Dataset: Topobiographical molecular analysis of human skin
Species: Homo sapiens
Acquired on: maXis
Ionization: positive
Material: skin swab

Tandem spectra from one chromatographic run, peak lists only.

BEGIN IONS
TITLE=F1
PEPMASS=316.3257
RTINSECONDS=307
104.8463 20
105.0324 100
106.0940 19
149.0615 96
151.1492 22
176.1469 26
197.1592 19
209.1531 24
239.1121 23
247.0127 23
263.2474 19
269.2667 15
270.9315 19
272.0781 25
279.2294 39
282.2747 27
298.3176 18
300.2901 17
314.2794 19
314.3328 38
END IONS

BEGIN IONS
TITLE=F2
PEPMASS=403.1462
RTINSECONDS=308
136.0383 31
149.0909 35
165.0219 32
195.1268 31
237.0906 34
259.0583 82
268.0629 46
269.0459 41
277.9800 37
283.0681 31
284.0713 37
297.0547 34
302.0717 32
309.0373 31
315.0480 100
329.0623 35
330.0613 42
349.2563 32
357.0986 38
358.0498 51
373.0919 56
388.1115 56
END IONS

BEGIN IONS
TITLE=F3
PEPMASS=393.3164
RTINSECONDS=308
126.0520 39
136.0916 20
163.0764 16
183.1174 16
247.0972 16
268.2641 17
269.2650 28
270.1632 17
290.2454 100
290.3088 22
291.2458 31
292.2496 16
301.1912 24
328.2657 16
335.3022 46
336.3008 16
337.3058 20
370.1511 17
387.1999 16
390.3281 22
391.2438 17
391.2989 18
END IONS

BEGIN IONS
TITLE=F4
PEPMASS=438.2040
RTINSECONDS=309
119.0886 11
121.0374 5
128.9651 6
131.0392 7
131.1007 5
203.2070 6
222.7577 6
225.0126 6
239.1430 5
303.1140 6
336.1398 6
379.1906 5
419.3125 6
435.2755 5
436.2325 5
438.1975 100
END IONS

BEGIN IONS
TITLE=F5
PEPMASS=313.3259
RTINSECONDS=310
95.0406 25
105.0331 41
106.0406 27
106.0877 25
123.0470 31
132.0585 25
142.0677 29
149.0604 65
159.9710 31
179.1493 33
232.1481 33
238.1847 27
247.9886 27
268.2656 100
269.2657 21
277.2186 17
294.2860 21
295.2307 27
298.2586 27
311.1836 25
END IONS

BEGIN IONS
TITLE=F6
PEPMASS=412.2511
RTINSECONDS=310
91.0546 2
107.0865 5
115.0518 2
117.0714 2
119.0863 100
120.0907 2
129.0593 2
133.0668 4
135.0803 12
147.0660 3
214.1424 2
259.0964 2
268.2632 1
277.1013 1
279.1249 1
281.1387 6
295.1180 2
397.2098 2
409.2679 1
END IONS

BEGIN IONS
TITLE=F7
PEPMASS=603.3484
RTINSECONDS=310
125.0978 10
135.0809 3
171.1052 3
189.1107 5
227.1280 44
228.1295 8
245.1397 4
365.1320 5
379.2094 6
397.2209 43
398.2238 8
415.2318 100
416.2348 25
417.2390 5
549.3102 9
550.3119 6
567.3150 36
568.3188 9
585.3270 27
586.3289 23
587.3298 10
601.3605 3
END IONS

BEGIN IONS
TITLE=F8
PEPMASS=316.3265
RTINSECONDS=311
105.0377 38
125.0972 18
133.1023 18
149.0611 100
150.0636 30
157.0847 18
221.1255 18
228.9481 18
258.1530 18
269.2781 16
278.2258 17
279.0920 17
279.2308 16
280.2350 16
288.1378 18
293.9001 16
297.2875 18
314.3294 21
END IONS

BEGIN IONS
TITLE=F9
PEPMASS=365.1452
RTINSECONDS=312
105.0336 60
110.9732 74
125.0641 71
141.0694 77
146.0838 71
151.0954 60
183.1172 86
223.1701 63
249.1043 54
321.2004 63
329.2389 40
356.1972 57
363.2127 43
363.2522 100
END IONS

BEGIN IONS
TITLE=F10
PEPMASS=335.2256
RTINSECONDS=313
151.0930 10
159.1172 9
238.1386 8
243.1192 12
267.1619 9
312.9311 8
318.2075 8
319.0557 9
320.2784 8
326.1474 8
335.2212 100
END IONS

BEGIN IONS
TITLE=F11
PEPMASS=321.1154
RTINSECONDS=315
96.0882 62
118.0442 57
128.0590 54
135.0753 62
169.1489 59
176.1522 51
191.0821 70
217.1261 62
222.1260 57
226.1651 62
231.0981 62
235.0621 68
247.2377 57
259.1732 54
273.1877 51
279.2011 51
296.9278 62
301.2083 51
304.2420 51
305.2033 65
318.3280 100
319.3362 51
END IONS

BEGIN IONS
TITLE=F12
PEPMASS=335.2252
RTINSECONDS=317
82.8671 88
111.1178 92
135.9431 76
149.0577 76
150.0672 100
167.0738 88
175.1404 76
200.0929 96
249.0824 84
269.0042 76
269.1412 80
288.1818 88
289.1884 76
333.1596 80
333.2010 56
END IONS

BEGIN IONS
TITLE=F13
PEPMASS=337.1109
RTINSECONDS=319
99.0575 12
149.1346 10
153.0182 11
165.1317 14
179.0615 12
192.0563 12
201.8291 11
207.1340 10
280.2054 11
285.1793 10
288.1482 10
334.1998 10
335.2198 100
END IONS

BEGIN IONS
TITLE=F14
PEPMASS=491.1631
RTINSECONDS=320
105.0336 23
149.0603 30
150.0641 2
160.9913 3
179.0006 2
197.0117 4
215.0233 3
249.0423 4
267.0542 6
285.0644 4
334.0961 100
334.1805 3
335.0994 5
336.0951 2
345.0685 3
346.0675 2
353.0736 2
371.0821 12
372.0838 3
389.0934 6
475.1075 17
476.1024 7
END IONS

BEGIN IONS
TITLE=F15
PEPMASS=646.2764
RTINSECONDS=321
105.0341 9
106.0377 2
149.0600 50
150.0629 7
315.1231 23
316.1252 5
317.1283 2
331.1880 1
332.1481 6
337.1046 100
END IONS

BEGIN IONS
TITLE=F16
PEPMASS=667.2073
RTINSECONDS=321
111.0425 5
211.9822 4
213.0645 4
227.0750 4
249.0794 4
252.0629 4
273.0984 4
293.2123 5
311.1751 4
316.1221 6
334.1016 4
337.1042 6
353.0780 100
354.0807 42
354.2004 5
354.2951 4
355.0748 16
356.0868 3
388.1432 4
417.0845 4
425.2815 5
510.7218 5
END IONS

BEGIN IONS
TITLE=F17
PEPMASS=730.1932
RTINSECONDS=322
105.0331 8
106.0385 5
149.0605 23
150.0618 9
160.9905 9
161.9890 6
180.0071 5
197.0132 15
215.0218 12
220.9926 6
256.0357 6
305.1686 6
329.2281 6
345.0629 7
415.0439 7
416.0663 52
417.0694 28
418.0644 8
434.0779 100
435.0815 20
544.3811 6
727.0090 6
END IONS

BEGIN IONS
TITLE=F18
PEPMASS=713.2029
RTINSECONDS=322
125.0954 9
149.0580 30
179.0295 8
197.0086 8
199.1688 7
215.0277 11
221.9957 8
239.1275 8
249.0458 9
337.0771 7
337.1075 9
349.1001 8
372.0765 7
399.0757 100
400.0852 13
403.0729 8
417.0847 26
417.1737 8
418.0902 28
459.2888 8
467.3210 9
475.2279 8
END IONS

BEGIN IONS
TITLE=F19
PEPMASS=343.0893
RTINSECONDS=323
105.0345 74
106.0389 15
127.1114 8
131.9762 8
149.0606 100
149.1297 8
151.1101 12
163.0748 52
164.0793 28
165.0004 9
174.0870 10
176.9739 8
177.0043 8
186.9902 11
212.9860 22
225.0125 9
238.9948 9
240.2429 9
265.0169 13
283.0234 17
286.0370 9
290.0276 8
END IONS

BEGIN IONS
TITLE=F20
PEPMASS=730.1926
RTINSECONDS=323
105.0364 10
149.0592 14
150.0632 9
160.9906 9
179.0007 17
197.0113 18
215.0208 14
238.0282 11
290.1495 9
312.0363 12
361.0656 9
409.0074 10
416.0675 72
417.0703 20
427.1900 9
434.0748 100
435.0764 27
438.0708 9
468.2929 9
489.2861 12
575.3604 9
730.1818 14
END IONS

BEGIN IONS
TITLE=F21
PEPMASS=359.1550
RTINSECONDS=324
105.0334 24
106.0352 6
129.0591 5
137.1302 4
149.0599 100
150.0625 18
163.0758 51
176.9764 3
195.1378 4
201.1517 4
223.1019 4
225.1466 4
241.1146 4
247.1408 4
255.0702 4
258.0158 3
265.0116 3
271.1934 3
271.2196 3
282.1454 4
301.0725 4
351.0976 4
END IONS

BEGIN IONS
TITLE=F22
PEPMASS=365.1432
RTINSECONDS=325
105.0336 50
137.0185 53
145.1003 55
147.0369 66
155.1051 58
201.0643 74
203.0708 61
219.1433 53
228.0586 53
229.0715 55
243.1015 50
245.2286 61
268.9911 63
285.1520 45
301.0736 53
307.1722 42
323.1703 61
327.2684 55
348.2424 50
363.1591 100
END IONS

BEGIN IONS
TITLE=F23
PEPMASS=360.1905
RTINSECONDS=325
105.0345 17
106.0362 6
149.0326 8
149.0585 23
150.0595 13
163.0748 100
164.0782 11
191.1056 7
195.0794 6
217.1954 10
223.1582 7
228.1366 7
247.1658 6
255.1940 6
261.0713 8
267.0592 6
272.0551 9
282.1387 6
297.8911 7
307.8591 6
320.0506 6
339.1570 6
END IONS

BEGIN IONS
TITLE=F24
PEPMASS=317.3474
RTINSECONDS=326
95.0869 3
97.0983 3
105.0329 24
105.0724 3
107.0831 3
137.1302 4
141.1260 5
149.0596 100
150.0627 22
151.1140 3
155.1076 5
155.1448 5
163.1449 3
227.9896 3
234.1151 4
258.2106 3
261.0393 3
263.2398 7
279.2294 4
281.2501 5
298.3116 5
299.2539 5
END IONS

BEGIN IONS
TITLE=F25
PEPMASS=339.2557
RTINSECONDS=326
95.0852 2
105.0357 3
110.9754 1
127.9825 1
135.1192 2
141.9572 1
150.9879 1
157.0997 2
159.9659 1
163.0740 2
187.0418 2
212.0845 2
213.0441 1
230.0988 1
254.1137 1
268.1115 2
281.1812 2
293.1286 1
332.6929 2
337.1047 100
337.2336 3
337.2778 2
END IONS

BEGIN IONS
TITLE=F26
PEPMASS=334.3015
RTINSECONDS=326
97.0984 6
105.0340 27
149.0606 100
150.0635 39
151.0672 3
155.1042 5
165.1393 4
165.1648 3
176.0098 3
195.0517 4
208.1853 4
215.9091 4
216.0143 3
222.0223 3
253.2509 3
254.2612 4
263.2361 6
279.2349 4
280.2352 3
282.2504 7
310.0957 3
315.1153 3
END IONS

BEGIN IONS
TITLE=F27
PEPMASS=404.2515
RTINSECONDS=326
107.0509 22
113.9608 4
135.0808 39
145.0931 4
173.0963 9
175.1194 5
187.0880 5
191.1064 100
192.1111 7
195.0822 5
198.1319 4
207.0767 4
237.1478 69
237.2282 4
252.1160 7
304.2315 4
324.9922 4
348.2091 5
358.0872 4
371.2498 4
389.2406 4
402.2284 5
END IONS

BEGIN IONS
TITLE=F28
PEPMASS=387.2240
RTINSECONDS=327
103.0746 10
109.1026 8
119.0858 8
121.0986 10
135.0799 22
145.0633 17
158.0756 11
173.0961 11
174.1001 15
177.0982 8
191.1074 100
192.1123 35
237.1488 63
238.1556 13
245.1334 12
254.2448 22
262.2227 8
279.2343 8
282.2792 56
283.2817 16
353.0749 8
385.2532 8
END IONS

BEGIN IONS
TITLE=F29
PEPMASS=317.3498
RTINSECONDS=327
105.0345 45
106.0355 11
119.0854 7
149.0595 100
150.0625 29
158.0056 7
163.1170 8
163.1510 8
169.1283 7
179.1492 8
203.8621 7
215.1240 7
221.0399 7
223.0693 9
223.2059 8
243.0666 7
265.1315 8
276.1004 7
279.2391 8
281.1379 8
298.3066 7
299.2540 8
END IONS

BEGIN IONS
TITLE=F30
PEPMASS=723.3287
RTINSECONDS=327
105.0724 7
107.0503 6
116.0589 6
119.0842 6
130.0783 6
141.0709 12
154.0941 6
181.0977 6
225.1658 12
251.1829 7
325.1572 6
337.1036 100
338.1126 16
339.2503 8
345.1992 12
405.2229 14
411.1734 6
645.3082 17
646.3068 12
647.3166 8
655.2145 7
667.5622 6
END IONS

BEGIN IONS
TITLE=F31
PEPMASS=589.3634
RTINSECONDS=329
123.0448 7
178.0812 10
199.1464 7
207.1340 12
208.9668 6
243.1515 6
259.1317 7
270.9186 7
289.1446 100
290.1464 11
305.1097 6
306.1713 16
311.1199 17
339.1939 6
341.1367 10
398.2174 7
404.0848 8
415.2434 6
453.1993 6
461.1015 6
551.3178 9
551.3616 7
END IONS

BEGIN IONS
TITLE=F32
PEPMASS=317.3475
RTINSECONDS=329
98.8636 6
105.0319 14
141.1592 7
143.1076 8
148.1190 6
149.0599 100
149.1030 5
150.0625 28
163.0713 6
190.9997 12
211.1505 7
212.1513 5
223.0664 6
229.0295 6
253.1973 7
261.2257 5
299.0605 8
299.2070 5
END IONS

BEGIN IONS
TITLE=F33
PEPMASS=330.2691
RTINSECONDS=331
91.0519 5
105.0341 33
105.0683 5
106.0488 5
107.0887 4
127.0374 5
141.0576 5
147.1148 10
149.0590 100
150.0652 8
151.0637 4
153.0101 5
164.1495 5
194.1282 5
203.1276 5
211.1303 5
237.2203 4
277.2069 5
284.3002 5
291.1697 5
293.2142 5
297.1608 4
END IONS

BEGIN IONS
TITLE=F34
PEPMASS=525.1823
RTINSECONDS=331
109.1005 73
134.9737 80
169.0869 63
188.1065 87
208.0993 67
211.0754 67
225.1825 63
257.2468 100
323.2170 67
333.2372 77
337.2669 93
341.2383 60
363.2449 63
413.3047 70
416.8733 63
428.1151 63
456.3451 67
460.2181 63
471.3117 63
487.3794 77
493.3139 63
508.0042 63
END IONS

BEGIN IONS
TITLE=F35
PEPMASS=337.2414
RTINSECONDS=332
107.0524 95
165.0960 91
173.1388 91
235.9685 100
275.2588 86
276.8675 100
279.1933 91
292.1138 86
295.1697 91
317.1942 68
335.2146 68
END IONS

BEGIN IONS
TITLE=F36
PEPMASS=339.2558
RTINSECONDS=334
113.9737 5
127.1137 5
142.9436 4
159.9686 4
163.0729 6
173.0813 4
174.0320 5
182.0724 4
205.1332 5
205.9341 4
213.0907 5
233.1217 4
280.1789 4
288.1686 5
308.8859 4
337.1054 100
337.2382 6
END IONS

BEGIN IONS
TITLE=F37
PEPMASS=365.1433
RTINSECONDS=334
97.1024 88
97.9939 80
125.0932 92
161.1299 80
165.0844 60
183.1363 76
199.0623 88
199.1719 64
203.0768 84
209.1131 76
225.1200 88
232.0816 100
233.0792 96
271.2101 84
295.0298 84
305.1023 72
320.1691 64
338.2903 88
348.1798 76
349.7136 76
353.7180 84
363.3020 92
END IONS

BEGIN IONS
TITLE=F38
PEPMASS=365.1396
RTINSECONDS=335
109.0612 4
122.0039 4
130.9961 4
131.0734 5
149.0206 4
161.1299 4
168.1061 5
195.0491 4
200.1775 5
209.0988 4
240.1526 4
243.1001 6
244.1062 4
257.0557 5
285.2567 4
309.1725 4
311.2424 5
317.2155 6
342.1334 5
352.7316 4
363.1595 36
365.1366 100
END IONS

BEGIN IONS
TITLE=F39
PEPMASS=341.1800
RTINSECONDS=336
105.0363 7
105.0712 11
117.0720 5
129.0637 7
133.0650 54
135.0819 13
145.0621 13
149.0618 6
161.1013 6
163.0743 44
173.0963 23
174.0997 6
191.1070 100
192.1077 15
213.0616 5
249.0983 7
281.9921 6
293.1579 5
296.1645 6
307.0994 6
325.1446 25
339.2831 6
END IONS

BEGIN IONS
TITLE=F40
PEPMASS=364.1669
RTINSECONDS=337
149.0787 90
158.9667 67
164.0845 67
175.0247 70
187.1179 90
231.0528 73
272.1569 67
320.0970 97
321.9100 63
361.2355 100
362.2149 63
362.2830 67
END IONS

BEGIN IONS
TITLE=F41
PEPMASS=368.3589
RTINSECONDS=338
99.9876 28
102.0926 19
151.1149 22
172.1042 24
189.1303 21
209.1618 22
211.0320 22
219.1403 24
238.0403 27
268.2561 21
277.2080 24
281.2344 21
295.2206 23
323.2776 26
326.6968 26
329.0800 22
365.1577 24
366.1399 100
366.2350 22
END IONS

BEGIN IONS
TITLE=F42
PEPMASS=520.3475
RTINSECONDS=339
98.9862 26
104.1046 29
117.0925 29
133.9638 29
163.0756 100
183.1173 32
184.0717 47
201.0220 27
232.9576 30
249.0009 29
281.1378 27
323.1512 34
355.7172 32
392.7315 30
404.2285 29
414.7124 30
444.0277 29
498.4921 55
502.3295 42
507.5234 31
517.3069 34
518.2977 27
END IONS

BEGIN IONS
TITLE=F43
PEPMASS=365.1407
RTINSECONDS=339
119.0377 4
203.1729 4
261.9555 4
279.2442 4
307.3779 4
325.1350 4
325.2001 4
328.0926 4
343.6535 4
345.2336 4
365.1367 100
END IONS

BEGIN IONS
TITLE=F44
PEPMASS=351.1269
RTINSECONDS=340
119.0485 63
119.0876 100
145.1051 63
151.1028 83
172.9608 77
215.1327 73
251.0411 73
287.1432 63
293.1610 63
295.2241 63
END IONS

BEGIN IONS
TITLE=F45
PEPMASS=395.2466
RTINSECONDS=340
112.0861 80
123.0778 92
131.0051 96
160.9910 88
171.0158 96
231.9906 76
239.1522 96
300.1431 80
302.1857 84
303.1749 80
343.9964 80
354.1030 80
360.2048 100
379.3015 60
386.2029 84
393.2164 92
END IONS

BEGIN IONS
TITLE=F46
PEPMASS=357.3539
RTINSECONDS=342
97.0650 4
105.0339 14
109.0652 4
124.1188 5
127.0015 4
137.1372 4
163.0750 34
225.1823 4
232.0752 4
237.2150 4
275.2485 4
295.1454 4
296.2947 100
297.2991 21
298.3030 7
301.1357 4
334.7375 4
340.2909 2
355.2211 2
END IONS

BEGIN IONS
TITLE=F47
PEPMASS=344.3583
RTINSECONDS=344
102.0931 11
105.0331 44
113.0945 12
129.0577 13
139.1492 13
147.1263 13
149.0643 14
163.0763 100
187.1533 12
213.0732 12
234.2034 13
240.2313 13
254.2539 11
291.2275 11
296.2896 21
297.2963 17
309.1967 16
310.2780 13
315.2997 12
325.2875 12
327.2003 11
342.3560 42
END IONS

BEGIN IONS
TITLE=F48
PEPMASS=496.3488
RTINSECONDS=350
104.1073 100
116.1081 39
125.0035 62
125.0576 33
184.0753 49
185.0866 31
186.0019 31
186.0833 33
186.1212 49
213.9650 33
227.1289 38
266.9832 36
289.7534 33
293.1714 39
305.1583 41
308.1559 38
321.2292 34
339.1426 36
453.1188 34
479.3216 54
489.8800 34
493.2687 33
END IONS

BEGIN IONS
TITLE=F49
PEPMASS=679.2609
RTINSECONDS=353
119.0898 5
155.0829 5
163.0798 5
200.1492 4
228.1998 5
289.0837 5
317.1810 8
337.1044 100
337.1982 5
338.1075 21
338.2608 5
339.1122 6
341.2379 6
365.1339 64
366.1370 34
367.1378 5
397.1686 6
505.9746 5
547.7308 5
669.4076 5
669.9221 5
677.3196 6
END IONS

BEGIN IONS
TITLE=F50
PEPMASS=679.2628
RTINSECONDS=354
139.0390 6
139.0718 5
177.1220 6
221.0636 5
269.9018 7
283.2620 5
287.1467 6
335.1830 7
337.1050 100
338.1065 28
349.1447 5
359.2885 5
365.1348 69
365.2545 7
366.1359 23
367.1431 12
397.1884 6
434.1835 5
453.2627 7
461.9386 5
471.2274 5
677.2423 7
END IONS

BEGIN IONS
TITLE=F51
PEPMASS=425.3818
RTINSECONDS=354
97.0964 3
102.0659 3
115.0565 3
121.1002 3
133.0771 3
139.9830 3
177.1137 3
228.2028 3
243.1503 3
265.2530 3
277.1784 3
309.1897 3
312.1052 3
319.1303 3
322.3095 100
323.3152 28
324.3096 6
326.2659 3
357.1962 3
365.1685 3
411.2460 3
425.3761 13
END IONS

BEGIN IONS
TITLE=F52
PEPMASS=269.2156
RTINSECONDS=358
93.0702 9
107.0845 13
109.1032 12
111.1168 9
112.1240 9
121.0995 22
123.0867 10
133.0992 10
135.1160 27
139.0752 27
147.1171 20
149.1297 12
155.1423 14
159.1178 10
161.1374 9
205.1946 100
206.1989 20
215.1805 25
216.1844 19
217.1903 12
225.2203 23
233.1857 37
END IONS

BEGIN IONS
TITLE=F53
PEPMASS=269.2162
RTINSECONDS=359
91.0570 15
107.0877 12
109.1020 25
111.0404 10
119.0862 18
121.1008 38
133.1028 14
135.0777 9
135.1195 26
139.0766 17
145.1004 12
149.1335 14
150.1440 10
159.1175 10
173.1294 12
189.1606 10
205.1953 100
215.1807 23
223.2006 15
233.1902 20
239.0632 10
267.1595 18
END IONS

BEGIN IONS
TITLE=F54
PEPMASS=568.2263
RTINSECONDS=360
105.0358 16
143.1100 9
149.0133 7
149.0599 100
150.0613 42
188.0820 7
193.0849 51
194.0891 11
195.0921 6
202.0467 8
228.1699 8
281.2014 8
336.1763 7
341.1018 93
342.1050 31
343.1122 14
385.1264 12
393.1810 8
441.2882 7
453.3560 7
485.1919 8
551.1843 13
END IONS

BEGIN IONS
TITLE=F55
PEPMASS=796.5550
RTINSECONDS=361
124.0769 82
133.0894 71
135.0803 74
149.0934 59
157.0699 62
159.1223 59
163.0739 56
191.1015 71
217.1702 59
234.1883 59
241.2166 68
242.0109 71
261.1423 65
317.2296 59
351.0122 76
373.1599 62
396.8836 59
398.2155 65
495.3430 65
625.9859 62
779.5026 59
780.5219 100
END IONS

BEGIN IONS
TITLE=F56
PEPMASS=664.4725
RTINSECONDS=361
105.0348 23
121.0690 20
121.1008 21
135.0777 22
147.0804 25
175.1010 22
177.1101 30
221.1552 19
233.1890 22
235.1872 20
239.0262 20
309.7109 25
310.0469 30
320.2501 27
321.2292 23
333.1719 27
343.2152 22
365.1355 100
366.1303 29
366.2750 21
647.4395 51
648.4380 32
END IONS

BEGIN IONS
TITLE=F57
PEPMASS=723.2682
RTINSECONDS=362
105.0337 3
121.0614 4
151.0759 4
152.1163 4
193.0992 3
262.2067 4
265.1510 4
270.1338 4
281.1913 4
324.2473 3
324.7057 4
351.1053 4
379.1443 4
380.1552 4
381.1105 100
382.1122 33
383.1062 14
397.2131 3
448.1051 4
652.0734 3
702.0378 4
721.4724 7
END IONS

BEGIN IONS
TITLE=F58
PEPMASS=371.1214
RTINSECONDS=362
105.0343 93
106.0365 9
127.0755 6
163.0753 100
164.0796 13
165.0789 9
206.0338 7
209.0249 8
227.1229 6
231.0952 8
235.0022 7
253.0170 7
253.0517 9
268.2644 15
308.0930 8
309.0937 10
353.2692 8
356.2200 7
368.1449 20
369.1179 9
369.1465 13
369.4284 7
END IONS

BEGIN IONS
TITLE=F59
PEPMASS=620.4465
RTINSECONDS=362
105.0337 40
123.0800 37
133.0845 100
143.0172 38
149.0982 43
149.1419 37
163.0764 35
209.1187 45
233.1911 50
258.0287 35
321.2384 37
327.2162 38
358.1513 37
362.1242 37
364.8343 38
425.1871 42
451.2332 35
491.2811 50
603.4099 43
604.4096 42
605.4199 52
617.3011 40
END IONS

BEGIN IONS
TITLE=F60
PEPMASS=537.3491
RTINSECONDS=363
105.0335 47
106.0381 19
108.0420 10
151.0808 10
163.0768 24
178.9976 16
208.1309 11
215.0231 10
281.1012 14
285.1893 11
301.1056 12
303.1039 14
327.2003 10
344.9890 10
362.1290 25
363.1319 100
364.1233 41
365.1354 22
367.1277 10
503.1373 11
505.1481 10
537.3415 88
END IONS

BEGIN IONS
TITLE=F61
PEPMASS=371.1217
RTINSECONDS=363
105.0336 72
106.0351 10
145.0979 4
163.0756 100
164.0786 16
165.0831 3
177.0849 3
191.0023 5
207.0032 4
209.0295 4
234.9981 6
247.0064 4
268.2613 7
293.0396 6
302.0576 4
309.0961 13
311.0589 4
311.0976 7
358.0232 4
368.1422 9
369.1149 9
369.1451 5
END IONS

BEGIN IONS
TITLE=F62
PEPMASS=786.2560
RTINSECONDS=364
101.9534 9
105.0329 24
105.0723 8
111.0759 8
156.0946 8
163.0724 22
179.0022 9
179.0667 9
179.1412 8
197.0089 8
197.0336 9
265.1605 10
322.0562 11
400.3524 9
443.1943 8
444.0940 100
445.0937 20
446.1000 13
462.1074 82
463.1140 25
466.0944 9
786.2471 16
END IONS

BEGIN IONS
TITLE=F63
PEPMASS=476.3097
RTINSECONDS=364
101.0640 4
105.0330 4
107.0467 10
132.1041 5
135.0795 12
136.0776 4
145.1027 4
152.1235 4
173.0939 11
191.1074 100
192.1094 25
193.1322 4
223.1164 4
253.1402 8
278.0130 5
303.1470 5
305.1552 5
309.2037 21
310.2101 15
323.1679 11
324.1665 6
459.2664 8
END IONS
